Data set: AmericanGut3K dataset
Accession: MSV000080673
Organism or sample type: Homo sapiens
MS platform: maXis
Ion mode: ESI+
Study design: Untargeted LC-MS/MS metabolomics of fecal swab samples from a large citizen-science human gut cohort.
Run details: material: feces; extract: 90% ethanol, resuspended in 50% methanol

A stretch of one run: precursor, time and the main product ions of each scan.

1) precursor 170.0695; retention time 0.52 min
#mass,intensity
85.9607,5.7
90.0643,9.3
104.0320,8.9
108.0729,5.7
112.9923,5.3
113.0353,18.6
119.0013,7.0
123.0552,4.0
128.0653,7.4
133.1018,11.7
148.0574,6.4
149.0204,6.1
151.9719,4.0
152.0957,15.9
170.0684,100.0

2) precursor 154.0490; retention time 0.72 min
#mass,intensity
91.0536,4.9
94.9587,3.6
108.0522,4.7
110.9791,3.8
111.0403,5.3
113.9643,9.4
117.9331,4.7
133.0340,5.1
133.9307,4.5
139.9704,4.5
154.0479,100.0

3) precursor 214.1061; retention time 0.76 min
#mass,intensity
82.0608,9.0
84.9560,10.9
101.0088,9.6
115.9082,8.7
116.0688,100.0
125.9854,26.0
126.0374,10.0
126.9902,8.4
136.0736,9.0
143.9971,14.5
167.0838,8.4
168.0988,16.1
171.0364,11.3
171.9889,9.3
193.0779,12.5
195.0794,10.3
200.1703,8.7
214.1059,45.3

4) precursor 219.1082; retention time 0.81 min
#mass,intensity
89.0651,6.3
98.0221,5.7
124.0750,6.1
128.9497,4.4
133.8821,7.2
139.0372,5.5
142.0826,4.6
155.0678,6.1
160.0600,8.1
174.0528,5.3
178.0217,7.4
178.9361,4.6
181.9113,6.4
200.0964,8.5
202.0567,7.9
203.1923,6.1
217.1037,100.0
219.1073,72.9

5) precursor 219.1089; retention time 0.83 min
#mass,intensity
81.0330,5.9
87.0825,5.5
126.0407,7.1
132.0998,4.9
154.9423,7.5
155.0892,5.9
157.0782,6.7
160.0620,5.3
160.9015,7.5
162.0547,6.1
169.9767,7.1
176.1429,5.3
177.0471,5.9
184.0963,10.1
191.0177,6.1
202.0970,11.8
217.1018,77.9
219.1089,100.0

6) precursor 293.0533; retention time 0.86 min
#mass,intensity
115.0080,12.9
133.0154,18.0
159.0329,19.2
177.0417,15.7
195.0565,25.1
207.0612,30.1
221.0658,7.6
235.0272,7.6
238.0536,7.8
242.9496,8.4
243.0177,7.8
247.0494,50.4
248.0516,13.4
256.0642,7.8
265.0597,100.0
266.0597,13.4
276.1320,7.6
291.1448,8.6

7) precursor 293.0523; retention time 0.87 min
#mass,intensity
91.0406,7.2
115.0051,10.6
121.0261,6.7
145.0172,7.0
156.9922,6.3
163.0259,7.0
177.0409,22.2
195.0493,15.5
203.0589,14.4
212.0655,6.1
222.0064,6.5
222.0736,7.9
247.0435,38.4
248.0461,10.6
252.9796,8.8
265.0571,100.0
266.0770,7.2
280.0802,6.3

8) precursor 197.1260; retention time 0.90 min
#mass,intensity
89.0580,60.5
90.0633,72.9
91.0658,11.3
96.0183,6.9
97.0332,16.8
107.0628,9.3
108.0702,20.3
127.0361,8.2
133.0901,20.6
134.0885,100.0
136.1142,5.5
150.9670,10.7
156.9682,7.9
165.0539,12.4
168.9843,7.2
177.0158,7.6
178.1147,5.8
195.1158,7.6

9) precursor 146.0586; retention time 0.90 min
#mass,intensity
76.0740,6.0
85.0626,9.0
103.0152,15.0
106.0026,14.0
122.0134,9.0
126.0474,25.3
128.0491,36.3
128.9508,10.7
146.0591,100.0

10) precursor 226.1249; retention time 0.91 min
#mass,intensity
77.0578,8.3
78.0626,6.8
87.0430,10.0
89.0566,15.7
101.0572,3.1
103.0360,8.5
103.0740,9.2
128.0515,5.4
143.9554,3.5
151.0919,8.0
163.0951,66.2
164.0968,3.5
191.0896,24.5
192.0941,3.3
194.1377,3.1
209.0997,100.0
210.0763,4.0
210.0998,8.8

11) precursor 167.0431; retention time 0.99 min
#mass,intensity
84.9583,22.1
102.9689,4.2
105.0395,4.2
107.0721,4.6
112.9658,4.3
120.0791,3.6
121.0396,8.7
121.0629,4.2
122.0233,15.7
123.9224,4.8
125.0557,4.9
125.9862,21.6
140.0343,14.0
142.9745,3.2
143.9941,4.1
147.9735,4.1
150.0236,3.6
167.0435,100.0

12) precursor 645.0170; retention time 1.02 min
#mass,intensity
189.0418,47.1
216.8956,56.9
223.0670,45.1
253.0288,68.7
371.7931,68.7
405.0467,56.9
436.0312,56.9
436.5246,86.3
451.1031,66.7
538.9839,53.0
560.9204,43.1
570.0829,58.8
593.9849,49.0
602.9904,54.9
615.1039,62.7
620.0225,45.1
637.0856,43.1
645.0113,100.0

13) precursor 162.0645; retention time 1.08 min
#mass,intensity
117.0697,6.3
138.9505,5.1
145.0380,16.2
162.0658,100.0

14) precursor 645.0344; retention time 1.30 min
#mass,intensity
128.0666,32.8
175.9951,52.5
322.0291,34.4
345.0205,65.6
369.1324,29.5
405.0269,39.3
410.1230,29.5
429.6552,100.0
504.9994,70.5
507.4416,52.5
534.3420,54.1
535.0416,31.1
540.0948,26.2
545.9888,29.5
642.8517,39.3

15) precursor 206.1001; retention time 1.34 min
#mass,intensity
121.1044,7.9
128.0451,5.3
132.0786,14.0
142.0607,6.1
143.0714,14.0
144.0803,11.1
146.0599,68.4
147.0577,6.9
159.0925,17.9
170.0590,5.5
172.9938,7.9
181.9869,4.2
182.9536,10.6
183.0033,7.1
188.0703,100.0
189.0736,12.7
190.0700,6.3

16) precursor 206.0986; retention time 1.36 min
#mass,intensity
98.9743,5.4
115.0547,4.9
116.9853,4.0
117.0544,4.0
122.1069,6.0
132.0780,8.8
142.0654,7.1
143.0646,4.1
144.0789,17.1
146.0545,26.0
159.0888,8.8
163.0491,4.0
170.0622,5.1
176.0272,5.4
188.0687,100.0
188.1625,6.1
189.0747,16.3
201.9414,5.4

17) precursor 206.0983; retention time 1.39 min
#mass,intensity
117.0538,3.8
118.0617,7.8
119.0674,4.7
130.0638,3.6
132.0731,2.2
134.0166,3.5
143.0760,2.8
144.0775,7.8
144.9624,3.0
145.0716,2.4
146.0600,68.6
147.0651,3.5
149.0953,3.3
159.0997,4.9
185.9848,3.9
188.0693,100.0
189.0734,13.8
196.9977,2.8

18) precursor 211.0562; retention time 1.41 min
#mass,intensity
118.0537,5.6
121.0976,7.2
122.0364,7.0
123.1218,8.2
125.9842,7.5
138.0578,9.4
138.1263,7.0
143.9886,4.8
149.0587,4.3
149.0898,8.0
151.0396,5.6
168.9729,12.1
170.0115,5.1
193.0915,5.6
194.0275,5.1
195.1150,7.7
211.0566,100.0

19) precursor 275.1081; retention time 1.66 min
#mass,intensity
135.0420,3.4
162.9353,3.2
165.9949,3.5
169.0540,5.3
215.9842,4.2
221.0291,2.9
223.0449,3.2
229.0061,3.2
229.9879,6.2
251.9908,8.3
257.0780,4.3
275.1081,100.0

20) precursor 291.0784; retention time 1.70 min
#mass,intensity
115.0034,8.0
136.0413,6.8
145.0136,11.6
170.9370,7.1
177.0421,11.2
177.0894,7.5
189.0400,7.5
195.0554,8.4
198.9276,6.8
203.0515,8.4
211.1058,7.1
221.0670,19.4
229.0749,6.6
240.0258,7.1
244.0968,8.9
255.0557,9.1
289.0879,100.0
291.0768,66.0

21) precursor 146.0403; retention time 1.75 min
#mass,intensity
95.0226,6.8
97.9794,4.5
104.0337,5.9
106.0037,5.7
113.0283,5.7
115.0006,4.9
115.9675,3.6
116.9451,3.8
117.0381,4.5
120.0203,5.9
122.0220,6.1
125.0307,5.6
126.0452,28.5
132.9764,5.0
133.0332,8.5
142.0423,7.5
143.9747,4.2
146.0414,100.0

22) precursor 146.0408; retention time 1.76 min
#mass,intensity
88.0148,5.7
95.0241,11.0
101.0216,4.2
104.0277,4.8
108.0312,4.8
113.0353,23.5
114.9561,3.7
114.9706,5.2
117.0356,10.5
118.0861,3.3
119.0020,5.5
124.0265,3.3
125.9538,6.2
126.0431,39.9
133.0280,5.8
146.0397,100.0

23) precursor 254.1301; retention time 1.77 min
#mass,intensity
87.0427,16.8
89.0586,71.3
103.0375,85.8
103.0755,3.7
104.0403,4.8
119.0687,5.4
121.0843,33.6
131.0689,35.1
133.0847,88.9
147.0641,16.6
151.0962,10.9
163.0953,6.8
177.1103,10.8
207.1210,66.1
208.1232,5.1
235.1150,16.5
239.1472,100.0
254.1322,3.6

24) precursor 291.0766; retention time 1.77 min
#mass,intensity
133.0178,9.2
135.0539,4.0
151.0297,8.6
158.0789,5.4
159.0304,9.1
163.0264,6.0
195.0566,5.8
221.0649,4.6
231.0861,20.1
232.0882,4.4
239.1116,3.1
247.0840,5.9
248.8957,3.2
249.0364,3.5
251.0870,5.8
265.0932,5.5
289.0903,100.0
291.0758,69.5

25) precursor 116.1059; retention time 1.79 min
#mass,intensity
90.9480,6.2
113.0334,8.6
116.1056,100.0

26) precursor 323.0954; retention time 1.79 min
#mass,intensity
83.0474,4.6
163.0270,21.2
172.9968,7.9
207.0531,17.1
207.2146,5.3
211.1446,5.1
229.0768,5.5
233.0656,20.2
251.0818,26.8
252.0783,6.7
277.0497,12.8
277.0944,100.0
278.1010,13.5
283.0306,4.8
291.0754,5.5
295.1014,8.7
307.1046,5.0
321.0243,5.3

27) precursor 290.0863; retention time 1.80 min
#mass,intensity
102.8998,8.1
115.0045,10.1
133.0171,13.8
153.0990,7.7
171.0893,7.7
177.0441,17.8
182.0636,6.9
191.0737,6.2
193.0084,6.2
204.0588,10.1
221.0695,30.9
227.0105,5.9
231.0845,40.2
242.0552,6.7
247.0945,8.4
265.0863,10.1
271.1024,9.1
290.0905,100.0

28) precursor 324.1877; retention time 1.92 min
#mass,intensity
103.0468,5.9
105.0692,5.0
116.0680,6.4
136.0757,34.3
137.0795,7.3
164.0701,84.6
165.0721,4.6
166.0794,13.9
171.0144,4.6
181.0938,6.1
182.0813,100.0
195.1053,7.9
209.1295,5.7
247.0213,4.6
267.0323,5.9
277.0938,8.6
280.1671,7.3
306.1722,4.6

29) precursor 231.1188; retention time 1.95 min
#mass,intensity
110.1072,6.6
116.0638,5.2
117.0752,4.5
131.0005,5.8
174.9963,4.5
184.8781,5.6
185.1599,6.0
211.0363,4.9
213.1108,6.4
222.1021,6.4
224.9366,4.3
231.1207,100.0

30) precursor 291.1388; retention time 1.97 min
#mass,intensity
113.0575,6.1
130.0461,8.0
137.1067,10.5
141.0237,7.3
179.0814,9.6
186.1081,9.6
220.9829,10.2
229.0806,10.5
231.0722,15.0
246.0311,8.0
251.1981,11.5
258.9437,7.6
259.0740,9.6
259.1088,7.0
272.1217,7.0
277.9285,11.1
282.8763,6.1
291.1414,100.0

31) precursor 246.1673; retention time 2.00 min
#mass,intensity
81.0687,20.2
85.0292,100.0
116.0010,12.4
124.0883,34.9
139.0077,15.5
150.8989,21.7
165.1153,20.9
171.0986,15.5
186.0898,35.7
191.0464,20.9
196.9430,20.2
213.0918,14.7
217.0889,14.0
246.1674,87.6

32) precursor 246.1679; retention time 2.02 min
#mass,intensity
87.0435,17.9
129.1029,14.4
134.9793,11.3
137.0863,16.9
149.0462,12.3
158.0626,17.4
183.0634,14.9
184.0751,12.8
194.9534,17.4
200.9842,10.3
205.9263,10.8
211.1282,15.4
216.0491,10.8
219.0051,19.5
223.0508,10.8
228.0705,13.3
235.0441,12.3
246.1678,100.0

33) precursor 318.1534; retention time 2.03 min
#mass,intensity
99.0776,7.6
104.0402,5.5
111.0629,8.2
154.0030,7.8
157.1270,7.6
164.0671,7.0
175.0990,6.1
211.0912,7.4
213.0825,5.7
214.9953,7.4
250.9440,7.0
276.1238,6.1
299.1089,5.9
301.1112,6.3
305.0664,5.7
316.0664,5.7
316.1732,8.0
318.1516,100.0

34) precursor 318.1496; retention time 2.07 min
#mass,intensity
120.0765,5.0
131.1178,7.7
152.0785,6.0
159.0600,4.8
161.0693,4.8
181.0619,5.6
182.1176,5.0
187.1116,5.6
219.0055,5.0
219.9530,5.8
232.9719,5.2
234.0584,5.6
247.0907,6.4
256.0313,6.0
274.1006,7.3
275.1244,5.6
292.1227,5.8
318.1518,100.0

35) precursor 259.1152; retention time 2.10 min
#mass,intensity
125.0952,4.8
126.0928,18.3
146.0246,6.1
161.0616,9.8
163.0492,5.4
182.0651,4.3
192.0508,7.5
213.1623,5.4
224.0517,5.1
224.0892,4.8
224.9998,6.1
228.0076,4.7
237.0177,10.7
240.0940,4.5
246.0564,6.2
247.0530,5.3
255.8944,5.4
259.1157,100.0

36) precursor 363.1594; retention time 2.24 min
#mass,intensity
159.1187,5.4
165.0163,7.2
168.0716,7.4
171.0616,5.4
178.0618,5.2
221.0078,5.9
256.0804,5.4
263.1060,5.4
264.0975,5.9
275.1284,6.7
303.1322,15.4
306.2745,7.2
324.0952,8.0
341.2314,6.3
346.1294,5.8
347.1459,5.8
361.1403,8.2
363.1628,100.0

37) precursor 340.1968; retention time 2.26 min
#mass,intensity
87.0422,12.6
89.0582,13.3
102.0525,94.3
155.0742,10.8
181.0988,12.3
196.1390,10.8
208.1142,10.2
220.0498,11.4
250.9920,14.2
263.0687,11.7
279.0044,16.6
297.0079,16.6
299.0404,15.7
304.1051,13.0
304.1650,12.0
315.0195,22.0
333.0344,49.7
340.1987,100.0

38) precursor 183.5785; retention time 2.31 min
#mass,intensity
97.9686,3.2
122.1018,2.9
126.0435,16.0
139.0504,36.2
141.9543,3.5
145.0164,15.6
148.0558,12.7
150.1396,3.3
160.0583,3.0
161.0644,100.0
163.0269,21.6
164.0731,4.1
181.0377,11.3

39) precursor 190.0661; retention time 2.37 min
#mass,intensity
96.0249,2.1
115.0042,2.4
126.0411,1.9
135.0508,2.5
139.0489,8.2
145.0178,3.8
146.0377,2.3
148.0525,5.9
151.0603,2.5
152.0591,6.1
160.0677,2.1
161.0627,32.2
163.0262,3.3
163.0460,2.6
168.0583,6.7
173.0710,2.6
177.0642,2.0
190.0659,100.0

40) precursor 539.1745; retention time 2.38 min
#mass,intensity
81.0312,6.0
84.0827,9.7
149.0573,5.8
155.0011,6.4
177.0933,5.6
292.1082,6.0
295.0787,6.4
362.0299,7.2
393.3535,7.3
419.2134,18.6
439.2409,8.7
440.1294,5.8
440.2556,6.4
450.9357,7.3
485.3029,6.2
521.6115,6.4
537.1519,6.0
539.1734,100.0

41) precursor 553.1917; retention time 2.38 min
#mass,intensity
133.0906,5.1
133.9733,4.6
151.0325,5.5
183.0807,6.8
193.9987,4.4
207.0725,4.9
221.0706,4.4
238.0702,6.0
252.0595,5.1
268.7186,5.7
276.1635,5.1
339.0723,5.2
371.2254,12.3
373.2293,5.8
447.2758,4.6
533.2089,5.4
551.3253,6.1
553.1864,100.0

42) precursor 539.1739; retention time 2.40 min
#mass,intensity
169.0297,4.9
176.1118,3.4
198.0613,4.9
216.1107,3.9
258.0867,3.8
260.0408,3.6
262.0124,3.8
272.0469,3.7
311.1160,4.4
403.2348,4.4
419.2164,13.2
453.0304,4.9
459.0062,3.6
498.5195,4.3
523.2413,4.2
537.2051,8.0
537.2593,7.1
539.1765,100.0

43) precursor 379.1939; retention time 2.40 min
#mass,intensity
319.1334,16.6
320.1384,4.8
321.1218,1.4
377.1413,100.0
379.1906,14.4

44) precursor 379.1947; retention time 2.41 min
#mass,intensity
127.0077,2.0
166.0970,1.5
185.0138,1.5
206.1098,1.6
210.9787,1.5
222.8997,1.4
225.1063,1.4
243.1310,1.5
258.0700,1.5
259.0680,1.6
270.0886,1.5
319.1373,16.1
320.1317,2.0
329.9738,1.6
331.1805,2.3
377.1418,100.0
377.3222,2.1
379.1932,39.8

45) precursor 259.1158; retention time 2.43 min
#mass,intensity
133.0988,7.6
136.9465,9.6
148.1087,10.6
172.0501,7.9
173.7841,7.3
176.9998,14.2
177.1215,8.3
179.1125,15.6
185.9906,7.3
189.0488,9.6
189.1598,11.6
195.1116,7.6
204.1058,9.6
205.0931,8.9
223.0492,8.6
231.0302,8.6
256.0746,7.9
259.1156,100.0

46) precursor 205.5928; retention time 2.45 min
#mass,intensity
124.9924,3.0
139.0492,11.6
145.0149,22.5
148.0539,14.1
161.0085,3.0
161.0633,63.5
162.0689,5.3
163.0257,16.6
174.0748,5.2
183.0762,100.0
184.0797,5.2
189.0422,14.1

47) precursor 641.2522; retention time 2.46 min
#mass,intensity
89.0588,13.3
90.0617,1.3
133.0842,19.5
134.0867,1.5
156.0095,8.0
177.1103,6.7
221.1389,2.6
271.0309,11.3
272.0334,1.2
283.1754,1.5
327.2016,1.1
371.2258,100.0
372.2288,17.7
373.2354,2.6

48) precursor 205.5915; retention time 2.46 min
#mass,intensity
126.0415,3.9
131.0576,2.9
139.0504,27.8
145.0163,20.2
148.0569,7.3
152.0599,3.5
156.0118,3.1
159.0386,3.8
161.0637,68.4
162.0755,3.4
163.0268,26.3
174.0726,8.9
181.0365,4.2
183.0771,100.0
189.0417,19.2

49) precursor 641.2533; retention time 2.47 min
#mass,intensity
89.0584,15.8
133.0847,18.8
134.0876,2.2
156.0103,9.9
177.1115,7.9
221.1374,3.8
265.1611,2.9
271.0305,8.4
273.0233,1.3
283.1763,2.7
327.1989,2.7
371.2272,100.0
372.2298,15.7
373.2264,2.6

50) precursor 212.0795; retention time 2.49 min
#mass,intensity
117.0396,2.4
126.0424,5.4
139.0514,16.6
145.0158,3.9
146.0407,3.0
148.0562,7.1
152.0585,8.4
155.0469,3.9
161.0642,29.5
163.0249,2.0
168.0520,3.2
174.0707,1.8
183.0768,27.6
184.0786,2.1
189.0439,3.4
190.0686,5.0
207.0495,2.7
212.0793,100.0

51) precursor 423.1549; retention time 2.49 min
#mass,intensity
145.0170,1.6
163.0260,1.4
189.0426,1.9
207.0521,2.0
221.0691,1.2
233.0678,3.4
251.0783,2.3
277.0926,2.4
305.1561,2.5
321.1222,2.3
363.1609,18.9
364.1638,2.9
365.1552,1.2
421.1667,100.0
423.1558,47.0

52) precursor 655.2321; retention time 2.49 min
#mass,intensity
89.0586,8.7
103.0374,11.8
131.0697,2.9
133.0848,11.7
147.0624,7.1
156.0103,19.6
157.0161,3.3
163.1003,3.7
177.1103,6.8
191.0980,4.5
221.1379,2.5
271.0308,24.3
272.0317,6.6
273.0285,2.6
367.1939,2.8
385.1497,2.7
385.2059,100.0
386.2091,20.1

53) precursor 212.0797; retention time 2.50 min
#mass,intensity
106.0374,1.7
126.0428,3.4
130.0368,2.4
139.0514,22.3
144.0694,1.4
146.0416,3.0
147.0498,1.4
148.0579,3.5
152.0589,4.7
160.0569,1.5
161.0633,24.7
163.0296,3.2
174.0725,6.2
183.0770,25.0
188.0800,1.8
189.0405,2.6
207.0548,5.6
212.0797,100.0

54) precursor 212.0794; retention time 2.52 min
#mass,intensity
96.0107,4.0
116.0199,3.4
120.0248,3.4
135.0498,3.4
139.0500,12.7
145.0164,6.9
148.0567,5.8
152.0521,7.7
161.0616,16.6
163.0279,7.9
168.0550,8.9
181.0395,3.5
181.0610,3.7
183.0781,43.8
189.0382,4.1
190.0626,5.6
207.0532,5.3
212.0789,100.0

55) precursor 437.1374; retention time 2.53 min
#mass,intensity
79.0211,2.7
101.0561,3.1
143.0023,3.3
163.0316,2.8
177.0415,5.3
206.1434,3.5
221.0723,4.2
233.0678,7.7
260.0802,3.1
302.1165,4.0
349.1736,5.2
355.0097,3.2
379.1210,3.1
380.1297,4.3
394.1216,3.5
434.2298,3.9
435.2163,11.7
437.1380,100.0

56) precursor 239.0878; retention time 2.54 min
#mass,intensity
86.0931,3.7
119.0867,2.7
121.0195,4.8
125.0942,4.3
135.0236,2.7
149.0549,3.1
153.0466,3.1
166.0416,2.5
168.0720,2.4
185.0187,3.3
187.0972,3.5
188.0733,2.8
190.0108,4.7
208.0933,3.0
221.1720,2.7
223.0858,3.5
226.0794,3.5
239.0893,100.0

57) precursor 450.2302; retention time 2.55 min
#mass,intensity
100.1178,3.5
187.1890,2.7
196.1327,3.5
201.1281,2.8
219.0655,2.6
221.1225,3.1
223.1689,2.9
246.1064,2.8
265.1085,4.3
267.9962,3.3
313.2048,2.9
338.0056,3.0
338.9876,3.3
345.1292,2.6
347.0497,2.9
408.1393,3.1
443.6833,4.0
450.2315,100.0

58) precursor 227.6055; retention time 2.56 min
#mass,intensity
124.9893,5.2
126.0417,9.7
139.0517,8.7
143.0002,8.1
145.0154,26.5
148.0525,4.2
161.0642,63.6
163.0265,32.3
174.0738,4.3
181.0389,7.6
183.0770,59.3
184.0793,6.1
189.0430,26.5
196.0844,6.5
205.0905,100.0
207.0521,49.1
215.0577,5.8
225.0566,5.8

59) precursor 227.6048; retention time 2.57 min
#mass,intensity
89.0609,6.0
126.0435,12.4
139.0511,23.6
145.0159,29.4
148.0573,5.4
161.0644,72.4
163.0276,44.3
177.0436,5.5
181.0395,14.2
183.0768,53.5
189.0443,26.2
205.0901,100.0
206.0939,6.0
207.0525,76.6

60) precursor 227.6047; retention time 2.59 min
#mass,intensity
83.8802,3.7
124.9891,7.3
126.0429,10.0
139.0502,16.1
145.0161,27.9
148.0558,6.9
153.0744,4.6
160.0563,4.2
161.0644,67.7
163.0279,36.2
174.0745,9.4
183.0772,61.3
189.0416,33.9
190.0387,3.8
196.0840,5.4
205.0910,100.0
206.0916,5.8
207.0497,34.6

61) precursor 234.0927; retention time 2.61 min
#mass,intensity
126.0430,2.3
139.0505,6.7
145.0148,2.0
146.0399,3.8
152.0595,4.6
159.0494,3.4
160.0528,2.0
161.0638,17.4
163.0259,2.7
174.0708,5.3
181.0631,2.7
183.0775,20.4
189.0366,1.9
196.0830,3.0
203.0738,3.8
205.0901,19.9
207.0514,3.6
234.0926,100.0

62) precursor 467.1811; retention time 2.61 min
#mass,intensity
145.0152,1.1
163.0259,1.1
189.0414,1.7
207.0552,1.5
233.0676,1.6
277.0977,1.5
349.1825,4.6
365.1455,1.5
407.1892,22.1
408.1906,3.5
465.1087,2.1
465.1938,100.0
467.1841,39.7

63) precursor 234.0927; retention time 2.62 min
#mass,intensity
117.0357,2.4
126.0456,4.5
139.0508,7.3
146.0398,7.8
148.0542,2.3
152.0595,2.1
155.0455,2.3
159.0482,7.4
161.0632,26.9
163.0234,3.0
174.0726,6.8
183.0765,21.5
189.0420,3.6
196.0837,3.4
205.0395,2.0
205.0894,18.0
207.0529,2.0
234.0926,100.0

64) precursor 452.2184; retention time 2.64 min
#mass,intensity
393.2086,60.8
394.2114,8.5
452.2174,100.0

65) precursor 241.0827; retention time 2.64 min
#mass,intensity
89.0076,3.7
107.0169,3.6
126.0449,4.1
133.0156,6.0
139.0510,10.1
146.0393,15.2
155.0434,5.5
159.0426,4.4
161.0623,13.5
168.0519,25.7
177.0443,7.1
181.0582,12.3
182.0621,3.7
183.0765,14.8
190.0631,16.1
203.0741,31.4
212.0813,16.1
241.0820,100.0

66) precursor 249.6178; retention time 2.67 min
#mass,intensity
89.0579,5.3
139.0491,16.9
145.0167,31.4
152.0572,3.7
161.0644,28.8
163.0271,18.7
174.0708,7.4
181.0387,4.5
183.0770,27.0
189.0426,28.4
196.0847,12.1
205.0909,44.8
207.0538,34.1
215.0547,4.3
218.0954,3.9
227.1035,100.0
228.1091,6.1
233.0695,33.5

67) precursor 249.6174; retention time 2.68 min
#mass,intensity
89.0605,7.6
139.0500,15.3
145.0156,19.4
152.0571,7.8
161.0627,48.7
163.0273,17.7
174.0735,7.2
181.0368,9.4
183.0771,22.6
189.0420,31.4
196.0844,8.5
205.0393,4.2
205.0909,37.1
207.0528,35.2
218.0974,5.2
227.1027,100.0
233.0695,48.4
234.0743,3.9

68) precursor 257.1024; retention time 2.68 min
#mass,intensity
138.0292,15.5
147.0362,19.5
148.0415,6.8
159.0471,11.8
160.0425,35.5
178.9970,27.6
182.0589,17.3
183.0767,17.0
203.0215,10.5
205.0121,19.7
205.0897,24.9
207.0429,6.1
226.0776,11.5
234.0905,8.1
235.0909,19.5
247.0219,6.0
251.0748,7.6
257.1028,100.0

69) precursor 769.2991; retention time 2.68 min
#mass,intensity
163.0245,4.7
189.0426,12.1
207.0525,9.3
233.0687,10.6
234.0726,6.6
251.0801,7.7
259.0789,6.3
277.0955,17.1
278.0957,4.9
303.1082,5.4
304.1112,4.6
347.1380,7.0
365.1410,4.5
453.2016,7.6
481.2598,26.1
497.2300,67.8
498.2339,6.8
769.3005,100.0

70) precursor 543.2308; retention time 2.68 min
#mass,intensity
163.0274,3.9
189.0406,5.7
207.0520,9.7
233.0683,19.2
249.1140,3.4
251.0783,13.0
268.0960,5.8
277.0951,13.3
303.1072,7.6
321.1148,6.8
365.1538,3.1
409.1807,3.7
453.1966,10.1
497.2249,100.0
498.2270,22.8
499.2407,4.2
541.2658,5.5
543.2299,4.7

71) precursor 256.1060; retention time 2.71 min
#mass,intensity
139.0509,3.4
145.0163,3.1
146.0425,3.3
161.0638,14.9
168.0524,5.9
174.0709,4.1
177.0420,5.5
183.0757,12.6
189.0433,3.3
196.0845,6.6
205.0891,14.9
207.0512,4.1
225.0878,6.4
227.1021,11.1
233.0688,4.1
238.1086,4.9
251.0759,5.6
256.1056,100.0

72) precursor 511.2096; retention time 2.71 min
#mass,intensity
233.0700,1.2
393.2079,4.5
451.2136,13.6
452.2163,2.4
509.2206,100.0
511.2112,25.2

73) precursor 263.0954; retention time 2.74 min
#mass,intensity
103.0384,4.1
115.0058,3.4
126.0441,3.6
139.0517,6.0
146.0413,21.6
155.0448,3.0
159.0472,11.1
161.0625,6.0
163.0262,5.6
168.0533,20.1
181.0613,11.6
183.0779,8.8
203.0764,9.3
212.0800,10.2
225.0863,10.7
234.0925,8.3
251.0772,6.1
263.0956,100.0

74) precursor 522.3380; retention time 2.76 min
#mass,intensity
87.0431,3.9
89.0590,48.8
90.0619,2.3
133.0848,50.5
134.0884,3.6
177.1113,21.9
178.1135,2.0
221.1366,7.5
265.1637,4.0
271.1309,4.7
309.1903,3.2
415.2547,2.1
459.2801,3.1
503.3061,100.0
504.3100,19.9
505.3100,5.3
520.3329,92.0
522.3396,4.5
